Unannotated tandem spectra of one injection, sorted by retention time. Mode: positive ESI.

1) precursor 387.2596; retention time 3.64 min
strong (>30%): 178.1171 205.1301
medium (5-30%): 128.9902 178.8897 179.1214 191.0627 196.1271 198.9045 206.1273 207.0986 207.1330 223.1381 245.9069 252.8490 256.8297 258.9294 290.9783 318.9479

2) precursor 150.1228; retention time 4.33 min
strong (>30%): 134.0973 135.1035
medium (5-30%): 104.0470 107.0727 108.0788 116.9316 117.0802 120.0812 136.1058
weak (<5%): 94.0634 121.0863 132.0848 138.0891

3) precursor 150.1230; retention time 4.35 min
strong (>30%): 134.0962 135.1041
medium (5-30%): 93.0700 106.0650 115.0563 118.0643 120.0801 136.1071

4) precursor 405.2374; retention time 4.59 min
strong (>30%): 214.1183 215.1214
medium (5-30%): 213.1066 214.9118 216.9179 232.1280 253.9351 266.1096 286.1115
weak (<5%): 233.1499 273.1419

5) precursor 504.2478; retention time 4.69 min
strong (>30%): 197.1123 213.1596 324.1654 335.1569 349.1336 387.1646 412.2801 415.1784 428.1737 450.4928 453.7512 460.2818 480.2538 486.2491 489.7776 496.2734 497.1782 501.5855

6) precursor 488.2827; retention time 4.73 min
strong (>30%): 133.1114 158.0790 199.1375 263.1641 267.0655 290.1099 295.1450 304.9417 318.9159 355.9153 395.2613 413.2710 414.2746 430.1154 446.7707 470.2866 471.2711 485.2165

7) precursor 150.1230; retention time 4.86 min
strong (>30%): 134.0970 135.1043
medium (5-30%): 93.0703 107.0742 120.0803 136.1082 137.1110
weak (<5%): 148.1114

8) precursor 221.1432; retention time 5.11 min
strong (>30%): 149.0230
medium (5-30%): 97.9927 119.9592 121.0247 149.1798 150.0829 177.1289 179.0411

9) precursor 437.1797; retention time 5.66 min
strong (>30%): 117.0715 123.0370 179.1054 183.0285 194.9417 195.1057 205.0503 211.9149 220.9319 237.1176 259.0832 284.9570 303.1203 304.1235 353.8571 383.0638 395.3168 407.1797

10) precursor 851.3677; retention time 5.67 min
strong (>30%): 437.1943
medium (5-30%): 132.9852 158.9601 226.9533 311.9425 321.2374 332.2086 438.1982 439.2015 586.7701 632.8348 640.8401 647.7860 664.8091 670.9191 693.8340 715.4825 787.2627

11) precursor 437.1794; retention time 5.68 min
strong (>30%): 106.0499 123.0856 157.0623 165.1244 209.0824 216.9360 254.1101 255.1104 280.1765 291.1413 303.1263 304.1186 306.1314 341.8979 343.8842 376.3665 396.0016 417.3019

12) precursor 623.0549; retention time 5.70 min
strong (>30%): 116.0529 152.0155 283.0363 285.0197 343.0035 345.0010
medium (5-30%): 111.0822 118.0555 191.1012 219.0987 229.9719 231.9806 232.0043 268.0161 301.9638 344.0244 358.9772 359.9704

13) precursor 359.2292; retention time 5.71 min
strong (>30%): 99.9867 118.0403 152.0179 158.9258 163.0339 185.1155 188.9202 204.9333 206.9296 209.1657 223.0904 230.0610 232.0758 287.9140 295.1858 314.8735 331.1645 340.2915

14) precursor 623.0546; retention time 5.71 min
strong (>30%): 342.9994 344.9954
medium (5-30%): 100.0766 118.0467 132.0504 158.9594 181.0870 226.9534 229.9744 283.0373 285.0228 286.0362 327.0272 358.9748 360.9800 374.1919 495.1476 540.8475

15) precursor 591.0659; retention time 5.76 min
strong (>30%): 116.0518 327.0082 329.0044
medium (5-30%): 328.0122
weak (<5%): 297.9676 330.0068

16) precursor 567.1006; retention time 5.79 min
strong (>30%): 303.0412
medium (5-30%): 116.0518 177.0895 194.9332 211.2027 279.1214 281.1766 301.1031 302.7838 305.0449 311.1765 341.9308 396.9009 438.8346 441.2852 463.2322 564.3200 565.3096

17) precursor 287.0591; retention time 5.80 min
strong (>30%): 116.0530
medium (5-30%): 80.8927 88.0239 101.9444 117.0555 118.0490 137.1015 143.9424 158.9684 162.9196 171.0298 178.9002 216.9182 221.9712 225.9651 234.9282 243.1743
weak (<5%): 260.9346

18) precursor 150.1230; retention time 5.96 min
strong (>30%): 134.0957 135.1040
medium (5-30%): 107.0750 120.0815 121.0852 136.1073
weak (<5%): 119.0737

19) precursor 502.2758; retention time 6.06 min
strong (>30%): 204.1819 361.2752
medium (5-30%): 74.9113 98.9863 109.0984 119.0887 133.1033 134.1051 135.1164 199.1431 203.1775 222.1966 241.1891 269.2278 321.2193 330.2831 331.2887 404.2416

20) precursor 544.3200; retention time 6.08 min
strong (>30%): 104.1065 184.0731
medium (5-30%): 98.9862 125.0005 131.0847 181.0262 185.0842 194.9276 269.1312 360.9146 361.2625 368.8979 391.2748 429.1950 437.6803 499.2476 523.3846 525.0887

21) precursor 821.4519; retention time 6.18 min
strong (>30%): 289.1534
medium (5-30%): 290.1582 307.1660 308.1671 555.3195
weak (<5%): 288.9418

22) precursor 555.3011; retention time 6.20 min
strong (>30%): 233.0918 289.1537
medium (5-30%): 177.0277 234.0952 290.1561 307.1631
weak (<5%): 251.1011

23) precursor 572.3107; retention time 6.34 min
strong (>30%): 104.1069 445.2670 504.3412
medium (5-30%): 230.9282 292.0349 305.0320 375.1820 399.0607 423.2204 424.2743 446.2725 461.2939 464.3423 467.2587 487.2306 490.2619 505.3480 506.0208

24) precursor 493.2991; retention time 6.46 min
strong (>30%): 160.1172 162.0570 207.1385 272.9317 278.9683 289.1579 291.2327 299.1653 321.1229 333.1956 357.1408 391.3142 405.2423 433.2864 450.2642 473.2831 490.3316 491.2491

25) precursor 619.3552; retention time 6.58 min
strong (>30%): 146.9833 169.0883 235.1293 262.9182 275.1155 290.1533 319.1640 373.2217 380.8537 394.8530 421.2373 435.3181 486.9002 543.8173 544.7738 559.3036 590.7960 612.8478

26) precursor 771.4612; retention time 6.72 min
strong (>30%): 184.0740 250.1879 365.1992 456.9990 565.8818 702.7516
medium (5-30%): 361.9169 362.9282 465.2383 502.8421 518.2294 544.1749 573.1245 633.1889 634.8476 675.4202 738.4783 743.6901

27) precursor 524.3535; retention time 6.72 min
strong (>30%): 184.0729
medium (5-30%): 105.0723 125.0005 164.9118 185.0792 186.0832 194.9357 249.1564 283.2257 301.1338 342.3058 371.1646 391.1643 391.2211 410.1363 424.8970 461.3232 522.3830

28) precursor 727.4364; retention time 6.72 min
strong (>30%): 104.1137 131.0824 226.9531 270.9689 281.1395 301.9078 333.9695 349.1217 377.2543 383.2110 420.8904 439.8685 461.2932 551.5768 630.9624 650.8172 655.9857 723.4720

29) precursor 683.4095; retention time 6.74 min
strong (>30%): 158.9557 184.0746 226.9531 239.1378 288.9241 299.1650 322.2540 336.9291 357.1735 371.1927 444.7277 476.9438 549.2842 552.2546 576.7844 588.2593 654.4879 681.4330

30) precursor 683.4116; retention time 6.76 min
strong (>30%): 165.0549 184.0714 243.9409 262.9084 277.1194 277.8156 287.1271 311.2179 336.1951 385.1650 386.8189 407.2151 412.9055 431.7668 443.1005 464.2255 579.1045 680.1552

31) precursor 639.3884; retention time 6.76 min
strong (>30%): 174.1091 184.0714 196.0709 223.1167 227.2018 263.1699 301.1387 307.1517 329.1713 358.1857 371.0793 408.3404 415.8912 462.8886 480.2088 496.8263 505.3082 535.2653

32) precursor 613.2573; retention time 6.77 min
strong (>30%): 335.1226
medium (5-30%): 175.0900 199.1257 238.9530 299.1683 301.1417 302.1415 311.0494 331.2616 333.2350 335.2434 336.1257 337.1313 408.8755 418.8633 487.3041 569.2002 590.2347

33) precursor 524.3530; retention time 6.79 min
strong (>30%): 104.1081 184.0734
medium (5-30%): 185.0787 341.3042 506.3626
weak (<5%): 258.1107 508.3680

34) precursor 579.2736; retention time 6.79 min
strong (>30%): 184.0730 301.1401 302.1419
medium (5-30%): 183.1550 220.9358 261.0439 270.3073 275.2051 298.1955 301.3000 315.2232 321.1908 338.9235 379.2055 445.7992 466.8758 519.3402 577.3925

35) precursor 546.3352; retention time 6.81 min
strong (>30%): 104.1070 487.2788
medium (5-30%): 146.9823 161.1034 256.9030 259.9519 270.3125 288.9212 298.9177 303.0470 324.8929 341.3040 342.3026 342.3357 363.1831 461.2743 488.2802 489.2763

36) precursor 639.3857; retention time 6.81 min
strong (>30%): 116.0466 125.0228 158.9710 194.9305 203.1765 256.9508 269.1346 291.2193 328.2159 359.2268 360.3442 361.1889 394.8458 405.1865 405.8718 481.2483 574.8465 637.4224

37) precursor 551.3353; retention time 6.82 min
strong (>30%): 104.1078 183.0580 184.0725 211.0784 220.9288 222.1907 246.9189 270.3131 272.9187 287.1446 289.2122 341.3165 390.3112 424.0202 492.3351 527.1935 531.3737 549.3271

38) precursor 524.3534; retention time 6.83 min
strong (>30%): 184.0736
medium (5-30%): 104.1079 124.9998 185.0758 258.1142 506.3657
weak (<5%): 125.0316 200.0482 319.2213 374.8695 393.2022

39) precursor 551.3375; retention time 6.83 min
strong (>30%): 123.1142 184.0771 194.9303 231.0702 270.3130 271.3132 275.1984 280.9329 291.2259 301.1271 302.9394 351.2224 417.1144 461.1526 489.3387 503.8293 547.0668 549.3248

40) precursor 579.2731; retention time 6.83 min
strong (>30%): 184.0761 301.1400 302.1451
medium (5-30%): 185.0802 200.9500 220.9361 298.0957 305.1777 311.1342 337.1706 337.2401 341.3126 406.3167 409.2021 421.3399 492.3790 555.0320 576.3597

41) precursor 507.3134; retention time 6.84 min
strong (>30%): 142.0623 160.1272 168.0808 186.0888 231.1368 233.9439 243.1183 251.1049 279.1179 293.1411 371.2946 372.1618 381.1882 419.1937 422.2023 445.2487 505.3078 505.3492

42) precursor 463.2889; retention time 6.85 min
strong (>30%): 135.1140 163.0744 183.0363 194.9386 214.9208 237.1049 245.1456 247.1502 255.0941 260.9023 319.1892 325.1545 331.2294 373.3066 377.1888 402.2710 414.2821 443.3064

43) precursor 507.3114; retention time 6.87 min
strong (>30%): 90.9783 104.1116 107.9683 141.1646 168.0828 200.0986 207.1325 224.9815 235.0041 251.0952 284.8857 359.2072 381.1822 414.8814 433.2486 469.8080 490.3561 505.3083

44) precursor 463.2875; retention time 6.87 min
strong (>30%): 185.0746 195.0718 197.0726 228.0246 232.1421 249.1092 262.9246 276.9009 308.1536 337.1665 351.1734 365.1534 377.2889 378.1940 408.9560 417.8458 461.2887 461.3699

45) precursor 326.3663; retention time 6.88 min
strong (>30%): 159.0861 186.2200
medium (5-30%): 98.9822 125.0604 125.0960 136.9289 184.1984 185.2100 187.2284 201.1670 208.9668 225.8750 235.1201 242.1663 289.0797 304.1873 318.2012 324.3401

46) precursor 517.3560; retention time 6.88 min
strong (>30%): 107.9745 129.9864 149.0218 177.9536 203.9910 221.0851 226.9620 274.9208 295.0964 334.8755 335.2508 389.2339 415.0922 459.2777 472.1704 475.1373 479.2369 515.3544

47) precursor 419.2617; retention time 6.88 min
strong (>30%): 142.0598 176.0789 193.0812 221.0940 293.1305 293.1714 304.8889 316.1809 333.1988 345.1873 352.0877 401.1657 404.7612 405.2017 405.2578

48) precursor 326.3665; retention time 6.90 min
strong (>30%): 186.2201
medium (5-30%): 57.9279 128.9585 148.0834 152.1013 184.2059 185.2157 187.2199 198.0436 238.9751 255.7113 281.0831

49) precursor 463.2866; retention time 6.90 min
strong (>30%): 294.3137
medium (5-30%): 111.1157 155.0138 183.1118 186.0834 206.0916 237.1021 263.0219 294.3555 295.3297 298.9211 312.3270 329.1251 337.1635 347.2431 352.6935 419.1674 448.3155

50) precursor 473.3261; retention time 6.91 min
strong (>30%): 197.9736 209.1197 211.0957 212.0452 249.1693 267.1076 277.1366 290.1436 292.9300 303.2618 305.1744 313.9031 315.1172 391.2042 413.7317 415.2186 453.3015 458.3237

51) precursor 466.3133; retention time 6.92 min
strong (>30%): 294.3160 295.3161
medium (5-30%): 312.3270 313.3314 392.2928 448.3152 464.3083
weak (<5%): 142.0318 155.0134 296.3205 393.2957

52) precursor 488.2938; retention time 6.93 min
strong (>30%): 176.9937 445.2670
medium (5-30%): 109.1049 145.9975 158.9361 195.0308 258.9201 293.9669 308.9027 347.3179 359.1972 396.2555 427.2612 428.2634 446.2713 447.2664 447.3055 473.3029

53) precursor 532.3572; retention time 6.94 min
strong (>30%): 104.1072 473.3006 474.3055
medium (5-30%): 146.9819 475.3130

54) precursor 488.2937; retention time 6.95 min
strong (>30%): 176.9962 195.0013 445.2699
medium (5-30%): 107.1308 120.9714 176.0321 222.9185 242.0991 294.9745 312.2593 340.3730 355.8183 365.3062 427.2666 428.2690 446.2698 450.2569 473.1934

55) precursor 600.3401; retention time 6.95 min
strong (>30%): 473.3031 532.3703
medium (5-30%): 104.1079 104.1242 168.9648 227.0768 262.9289 288.0328 301.1382 334.8951 412.2119 451.2558 474.3148 496.8106 497.2455 531.0170 533.3785 598.3685

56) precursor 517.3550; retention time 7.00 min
strong (>30%): 95.0890 149.0242 247.0998 251.1235 285.0940 297.1683 307.2250 316.6552 334.8792 347.2239 350.9086 364.1653 424.1668 429.2933 450.2382 453.0295 457.8671 515.3408

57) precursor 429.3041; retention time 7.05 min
strong (>30%): 145.1026 158.9691 164.1409 171.0036 177.1131 187.1026 255.1162 256.9983 299.0032 312.3004 369.1117 369.1920 369.2379 426.8189 427.2796
medium (5-30%): 139.0821

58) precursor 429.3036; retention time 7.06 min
strong (>30%): 158.9685 165.0885 170.9935 184.0719 195.0639 201.9812 203.0432 225.0238 255.0944 303.0609 311.2871 334.9054 338.2132 364.9337 369.2118 371.2260 383.2545 409.3434

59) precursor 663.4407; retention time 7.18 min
strong (>30%): 129.0579 184.0709 200.9444 243.9382 264.2012 268.9679 293.1649 320.8733 321.1692 344.9156 379.2595 379.3293 421.3399 439.1346 451.2613 544.7465 552.3347 641.0962

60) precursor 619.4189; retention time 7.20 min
strong (>30%): 130.0841 136.9198 184.0747 247.1691 262.9283 331.9254 336.8346 344.1681 345.8685 350.9167 375.1779 377.2122 381.8491 394.0157 394.8575 440.3867 451.2910 616.3912

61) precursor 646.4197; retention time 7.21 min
strong (>30%): 184.0733
medium (5-30%): 125.0050 156.1009 185.0735 277.1034 280.1429 321.1800 349.1778 388.1869 422.8692 461.8795 462.3030 463.3383 464.3549 499.4434 531.8737 588.3409 589.3445

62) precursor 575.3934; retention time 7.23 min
strong (>30%): 179.0546 226.9472 236.9273 239.0733 262.9281 265.0947 284.2381 300.9095 304.9135 322.2722 371.1603 373.9128 382.2652 463.3603 467.8564 515.3433 516.3422 573.3773

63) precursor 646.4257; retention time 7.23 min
strong (>30%): 184.0720
medium (5-30%): 104.1077 158.9633 164.1512 185.0802 186.0779 226.9413 369.2534 377.1733 387.9084 395.9218 466.3854 488.8832 493.2713 558.3611 558.6714 576.4130 587.3440

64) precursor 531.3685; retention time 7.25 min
strong (>30%): 200.9557 209.0793 221.1151 226.9533 262.9218 277.0934 280.8629 287.1951 293.1957 330.8820 336.2066 337.2328 365.1578 376.9030 473.3027 476.3013 496.2950 513.3621

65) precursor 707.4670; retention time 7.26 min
strong (>30%): 383.0689 385.0682
medium (5-30%): 116.0578 140.1405 156.1407 172.1155 177.0524 219.1279 255.1260 281.0697 298.2470 384.0703 386.0727 387.0621 415.0320 502.8381 503.8785 577.2919

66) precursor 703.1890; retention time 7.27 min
strong (>30%): 383.0704 385.0682
medium (5-30%): 116.0524 172.1154 384.0720 386.0689
weak (<5%): 387.0630

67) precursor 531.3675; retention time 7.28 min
strong (>30%): 200.9559 231.1159 231.1371 253.9167 259.9360 263.2030 288.9214 321.9298 330.8969 336.3275 343.8585 359.7931 361.2063 385.1818 431.3712 468.8651 473.2935 507.4100

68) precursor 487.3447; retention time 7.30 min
strong (>30%): 118.9741 169.0913 180.0762 220.9272 236.8663 261.1438 273.1030 292.9030 304.2332 305.1607 308.1613 312.3257 324.8859 346.1909 426.1540 437.1855 458.8183 474.8132

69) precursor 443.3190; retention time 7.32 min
strong (>30%): 97.0671 111.0464 121.0998 150.9865 153.1264 169.9435 189.0131 194.9886 225.1102 267.1140 321.1727 324.1434 347.1946 364.1277 377.1540 385.1772 423.3398 441.3643

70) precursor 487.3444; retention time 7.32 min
strong (>30%): 192.9459 199.0839 200.9504 211.1273 233.0589 276.9211 293.0047 311.2499 314.8062 360.8691 366.1547 414.2051 421.2214 422.8036 427.3128 468.2568 469.2133 484.7337

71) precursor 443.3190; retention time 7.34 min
strong (>30%): 129.0693 132.9920 155.0386 168.9256 216.1861 219.9832 226.9564 262.8993 269.1574 301.1480 309.2031 311.1413 325.8801 378.2411 385.1658 405.1664 418.1965 441.3019

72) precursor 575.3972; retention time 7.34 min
strong (>30%): 128.9540 168.9411 217.0502 217.9424 236.9244 251.1618 256.8997 289.2900 295.0901 304.9070 352.1780 371.4022 372.2925 375.1935 376.8876 391.1648 417.2650 478.4277

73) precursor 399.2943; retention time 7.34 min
strong (>30%): 123.1142 151.0527 156.1532 172.0777 179.1106 184.0745 217.1147 221.1595 252.9470 269.8860 283.2460 331.2080 357.2267 379.3178 381.1573 396.8770

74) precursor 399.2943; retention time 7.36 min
strong (>30%): 109.1170 113.0920 129.9842 143.0055 151.1406 194.9334 219.1101 223.0338 241.1054 273.0730 287.1275 292.8514 304.9100 313.3002 337.1961 351.1998

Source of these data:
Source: Acropora yongei
Instrument: maXis
Study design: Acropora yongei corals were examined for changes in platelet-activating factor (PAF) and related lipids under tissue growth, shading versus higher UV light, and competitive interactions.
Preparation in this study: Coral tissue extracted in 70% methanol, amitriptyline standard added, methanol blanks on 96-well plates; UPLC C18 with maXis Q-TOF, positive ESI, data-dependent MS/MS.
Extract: 70% methanol
Method: C18 UPLC, positive ESI, maXis Q-TOF
Material: coral tissue extract
Title: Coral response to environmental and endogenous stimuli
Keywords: coral, bleaching, growth, ontogeny
Repository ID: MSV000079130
